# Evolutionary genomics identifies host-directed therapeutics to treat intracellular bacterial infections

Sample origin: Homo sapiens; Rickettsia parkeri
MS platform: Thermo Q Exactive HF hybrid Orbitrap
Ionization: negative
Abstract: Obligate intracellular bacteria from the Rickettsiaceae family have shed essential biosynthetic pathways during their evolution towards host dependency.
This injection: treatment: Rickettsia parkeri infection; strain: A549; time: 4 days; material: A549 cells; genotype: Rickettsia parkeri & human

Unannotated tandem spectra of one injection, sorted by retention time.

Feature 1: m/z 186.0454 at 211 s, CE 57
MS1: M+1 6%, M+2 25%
[186.045, 100] [115.021, 30] [114.024, 68] [71.014, 4]

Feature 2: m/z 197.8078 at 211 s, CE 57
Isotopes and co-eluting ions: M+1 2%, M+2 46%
[197.808, 77] [162.839, 100] [160.842, 39]

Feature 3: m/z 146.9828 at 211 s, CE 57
[127.955, 12] [102.949, 21] [89.025, 100] [86.092, 11] [76.999, 10] [68.996, 18] [62.902, 13] [61.988, 22]

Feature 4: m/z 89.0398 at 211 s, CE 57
[87.009, 70] [72.993, 15] [71.014, 100]

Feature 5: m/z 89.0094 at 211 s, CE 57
[87.009, 75] [71.014, 100]

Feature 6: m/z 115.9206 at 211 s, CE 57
[115.920, 88] [99.926, 100] [58.944, 5] [51.021, 6]

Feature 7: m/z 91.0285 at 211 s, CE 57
[91.029, 100] [84.419, 8] [73.996, 7] [62.083, 8]

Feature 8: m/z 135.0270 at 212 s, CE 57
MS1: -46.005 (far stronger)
[131.878, 5] [115.021, 100] [99.926, 5]

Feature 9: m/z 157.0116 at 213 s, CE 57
[100.926, 9] [89.024, 100]

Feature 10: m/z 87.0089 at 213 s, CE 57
[87.009, 100] [54.448, 21]

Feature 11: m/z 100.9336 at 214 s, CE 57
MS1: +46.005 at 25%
[100.933, 100] [89.627, 46] [80.450, 40] [77.341, 37] [74.129, 37] [56.189, 39]

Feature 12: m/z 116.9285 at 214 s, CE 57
[116.929, 100] [100.926, 11] [99.926, 88] [73.030, 14] [60.903, 4]

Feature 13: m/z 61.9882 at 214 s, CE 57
[61.988, 100]

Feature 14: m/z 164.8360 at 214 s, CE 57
[164.836, 100] [135.394, 3] [113.317, 3] [104.919, 2] [88.478, 3] [85.372, 2] [71.816, 2] [70.823, 2]

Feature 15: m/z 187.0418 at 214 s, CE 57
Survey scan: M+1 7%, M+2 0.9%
[187.042, 100] [115.021, 63] [71.014, 3]

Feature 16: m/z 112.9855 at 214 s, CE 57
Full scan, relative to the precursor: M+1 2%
[68.996, 100]

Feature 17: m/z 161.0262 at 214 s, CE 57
[116.929, 18] [115.021, 100] [99.926, 3]

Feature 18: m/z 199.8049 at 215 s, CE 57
[199.805, 100] [164.836, 84] [162.839, 89] [99.926, 5]

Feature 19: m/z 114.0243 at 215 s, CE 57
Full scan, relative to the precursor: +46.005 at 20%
[114.024, 100] [103.124, 6] [96.119, 6] [69.999, 11] [68.996, 13]

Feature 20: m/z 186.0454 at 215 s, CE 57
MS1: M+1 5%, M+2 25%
[186.045, 100] [115.021, 29] [114.024, 63] [71.014, 4]

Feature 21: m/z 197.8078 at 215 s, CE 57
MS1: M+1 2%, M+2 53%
[197.808, 74] [162.839, 100] [160.842, 38]

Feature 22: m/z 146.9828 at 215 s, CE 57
[102.949, 19] [89.024, 100] [68.996, 23] [61.988, 18]

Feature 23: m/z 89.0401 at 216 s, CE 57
[87.009, 73] [72.993, 15] [71.014, 100]

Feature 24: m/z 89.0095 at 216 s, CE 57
[87.009, 94] [71.014, 100] [61.865, 30]

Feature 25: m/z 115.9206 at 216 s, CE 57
[115.921, 100] [99.926, 78] [79.974, 3]

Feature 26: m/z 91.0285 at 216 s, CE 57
[91.029, 100] [88.466, 9] [82.587, 10] [61.823, 11]

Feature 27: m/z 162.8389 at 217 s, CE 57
[162.839, 100] [143.828, 1] [142.992, 2] [119.050, 1] [118.993, 7] [92.996, 5] [89.024, 2] [83.048, 1]

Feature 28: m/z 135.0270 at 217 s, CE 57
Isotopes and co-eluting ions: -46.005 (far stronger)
[115.021, 100] [97.977, 6] [66.889, 5] [58.922, 5]

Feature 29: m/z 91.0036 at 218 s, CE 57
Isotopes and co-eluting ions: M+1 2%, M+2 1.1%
[75.315, 100] [72.742, 88] [52.954, 79] [52.538, 83]

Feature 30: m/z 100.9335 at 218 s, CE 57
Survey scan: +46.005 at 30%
[100.934, 100] [78.300, 19] [60.846, 22]

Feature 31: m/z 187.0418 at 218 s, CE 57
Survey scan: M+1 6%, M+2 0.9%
[187.042, 100] [115.021, 66] [71.014, 3]

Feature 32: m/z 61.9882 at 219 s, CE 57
[61.988, 100]

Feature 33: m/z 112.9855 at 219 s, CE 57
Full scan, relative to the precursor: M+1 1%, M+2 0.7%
[68.996, 100]

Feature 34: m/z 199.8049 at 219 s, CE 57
[199.805, 100] [164.836, 78] [162.839, 89] [99.926, 6]

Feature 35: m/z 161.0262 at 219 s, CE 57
[142.924, 3] [116.928, 28] [115.021, 100] [99.926, 5]

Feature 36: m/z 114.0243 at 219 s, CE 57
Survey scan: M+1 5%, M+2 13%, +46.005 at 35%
[114.024, 100] [97.932, 12] [69.999, 6] [68.996, 14] [59.933, 6]

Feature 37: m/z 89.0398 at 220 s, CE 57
[87.009, 60] [72.993, 13] [71.014, 100]

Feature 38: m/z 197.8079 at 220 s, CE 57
[197.808, 61] [162.839, 100] [160.842, 37]

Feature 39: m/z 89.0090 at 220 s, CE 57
[87.009, 71] [71.014, 100]

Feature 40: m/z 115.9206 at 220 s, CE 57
[115.921, 100] [99.926, 76]

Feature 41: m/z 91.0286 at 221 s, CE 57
[91.029, 100]

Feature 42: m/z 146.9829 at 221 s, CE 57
[102.949, 17] [89.025, 100] [87.926, 19] [68.996, 23] [61.988, 21]

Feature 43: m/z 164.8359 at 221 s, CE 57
[164.836, 100] [136.029, 3] [121.029, 3] [116.996, 4] [97.897, 3] [89.024, 4]

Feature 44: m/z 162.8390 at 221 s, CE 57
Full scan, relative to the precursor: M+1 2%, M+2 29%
[162.839, 100] [142.992, 1] [118.992, 7] [98.999, 1] [92.996, 5] [89.025, 2]

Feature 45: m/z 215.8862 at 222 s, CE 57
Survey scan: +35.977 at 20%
[195.316, 4] [159.860, 100] [145.398, 4] [127.870, 68] [123.713, 4] [104.634, 5] [94.248, 4] [83.988, 5]

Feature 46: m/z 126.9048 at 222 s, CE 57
[126.905, 100] [67.040, 1]

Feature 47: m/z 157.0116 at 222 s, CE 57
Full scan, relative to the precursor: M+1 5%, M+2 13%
[100.926, 9] [89.024, 100]

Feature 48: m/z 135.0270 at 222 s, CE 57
[119.994, 8] [115.021, 100] [86.111, 10] [65.988, 10] [54.032, 7]

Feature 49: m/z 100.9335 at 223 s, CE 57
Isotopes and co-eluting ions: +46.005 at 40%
[100.934, 100] [78.382, 32] [70.348, 28] [60.516, 28]

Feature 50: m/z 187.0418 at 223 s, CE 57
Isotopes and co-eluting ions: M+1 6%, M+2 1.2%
[187.042, 100] [115.021, 68] [71.014, 4]

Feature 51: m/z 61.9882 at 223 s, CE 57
[61.988, 100]

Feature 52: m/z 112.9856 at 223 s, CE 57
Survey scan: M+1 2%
[112.986, 3] [68.996, 100]

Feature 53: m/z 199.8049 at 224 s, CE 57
[199.805, 100] [164.836, 74] [162.839, 83] [99.926, 4]

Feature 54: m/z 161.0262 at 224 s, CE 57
[142.924, 6] [116.928, 40] [115.021, 100] [99.926, 6]

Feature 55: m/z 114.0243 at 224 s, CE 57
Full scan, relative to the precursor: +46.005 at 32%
[114.025, 100] [69.999, 26] [55.905, 11]

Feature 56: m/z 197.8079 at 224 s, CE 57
[197.808, 77] [162.839, 100] [160.842, 37]

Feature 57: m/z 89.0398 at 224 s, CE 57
[87.009, 65] [81.906, 17] [71.014, 100]

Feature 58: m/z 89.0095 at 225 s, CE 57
[87.009, 77] [71.014, 100]

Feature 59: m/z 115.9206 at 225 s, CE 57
[115.921, 100] [99.926, 81] [93.579, 3] [63.737, 3] [53.346, 3]

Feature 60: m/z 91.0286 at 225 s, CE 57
[91.029, 100]

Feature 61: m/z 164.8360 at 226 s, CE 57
[164.836, 100] [144.991, 4] [121.029, 3] [118.971, 3] [116.995, 3] [104.118, 3]

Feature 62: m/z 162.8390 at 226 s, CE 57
[162.839, 100] [142.993, 1] [118.992, 7] [92.996, 5] [89.024, 1]

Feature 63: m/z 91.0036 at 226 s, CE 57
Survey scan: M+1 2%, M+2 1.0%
[60.729, 100]

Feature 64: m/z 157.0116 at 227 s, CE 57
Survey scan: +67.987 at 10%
[100.926, 5] [89.024, 100]

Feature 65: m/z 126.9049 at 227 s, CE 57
[126.905, 100] [104.076, 1] [78.095, 1]

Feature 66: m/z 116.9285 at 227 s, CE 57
[116.928, 13] [99.926, 10] [99.009, 9] [73.029, 100]

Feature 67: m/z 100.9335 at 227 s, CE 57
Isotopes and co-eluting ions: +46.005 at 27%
[100.934, 100] [97.314, 26] [69.367, 25] [66.261, 32]

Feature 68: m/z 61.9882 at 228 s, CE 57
[61.988, 100]

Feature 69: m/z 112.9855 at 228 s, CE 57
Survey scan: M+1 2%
[112.986, 4] [68.996, 100]

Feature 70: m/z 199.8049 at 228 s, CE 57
[199.805, 100] [164.836, 70] [162.839, 79] [99.925, 3]

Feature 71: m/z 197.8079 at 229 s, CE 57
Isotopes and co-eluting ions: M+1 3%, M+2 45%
[197.808, 73] [162.839, 100] [160.842, 36]

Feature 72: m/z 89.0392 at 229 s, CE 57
[87.009, 100] [76.917, 26] [72.993, 35] [71.014, 94]

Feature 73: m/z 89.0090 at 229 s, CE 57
[87.009, 73] [71.014, 100]

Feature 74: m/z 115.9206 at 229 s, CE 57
[115.921, 100] [99.926, 66] [73.029, 6]

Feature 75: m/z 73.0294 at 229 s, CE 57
[73.029, 100] [54.453, 2] [53.197, 2]

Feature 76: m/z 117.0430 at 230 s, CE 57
[99.009, 10] [73.029, 100]

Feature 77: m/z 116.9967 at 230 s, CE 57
[99.009, 10] [73.029, 100]

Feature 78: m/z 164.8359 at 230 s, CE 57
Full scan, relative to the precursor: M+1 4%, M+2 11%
[164.836, 100] [120.455, 3] [112.322, 3] [85.028, 3] [74.326, 3] [59.106, 3]

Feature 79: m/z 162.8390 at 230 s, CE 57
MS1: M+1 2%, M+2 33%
[162.839, 100] [142.993, 2] [131.049, 1] [118.992, 8] [104.916, 1] [92.996, 5] [83.988, 1] [75.101, 1]

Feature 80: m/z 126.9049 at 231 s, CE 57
[126.905, 100] [112.991, 1] [80.914, 1] [55.953, 2]

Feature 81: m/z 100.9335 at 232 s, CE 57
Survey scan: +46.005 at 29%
[100.933, 100] [83.986, 28]

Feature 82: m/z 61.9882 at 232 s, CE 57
[61.988, 100]

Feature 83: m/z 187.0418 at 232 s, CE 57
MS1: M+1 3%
[187.042, 100] [159.878, 4] [141.868, 8] [116.996, 4] [115.021, 59] [92.995, 2] [71.014, 2] [61.988, 3]

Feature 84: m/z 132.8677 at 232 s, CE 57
[132.868, 100] [115.921, 16] [72.395, 3] [72.326, 4] [56.098, 4]

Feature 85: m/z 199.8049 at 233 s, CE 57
[199.805, 97] [164.836, 91] [162.839, 100] [99.926, 5]

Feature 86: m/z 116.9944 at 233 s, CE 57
[99.009, 10] [73.029, 100]

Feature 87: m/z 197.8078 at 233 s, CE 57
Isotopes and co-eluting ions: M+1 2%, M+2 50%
[197.808, 76] [162.839, 100] [160.842, 35]

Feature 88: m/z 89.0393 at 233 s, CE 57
[87.009, 81] [71.014, 100] [66.018, 24]

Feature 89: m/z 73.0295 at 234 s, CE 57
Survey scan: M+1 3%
[73.029, 100] [72.993, 1]

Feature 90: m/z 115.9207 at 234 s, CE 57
[115.921, 100] [106.204, 3] [99.926, 73] [73.029, 18] [60.787, 3] [59.473, 4] [54.297, 3] [54.192, 3]

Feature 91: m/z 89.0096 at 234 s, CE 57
[87.009, 59] [82.998, 30] [71.014, 100]
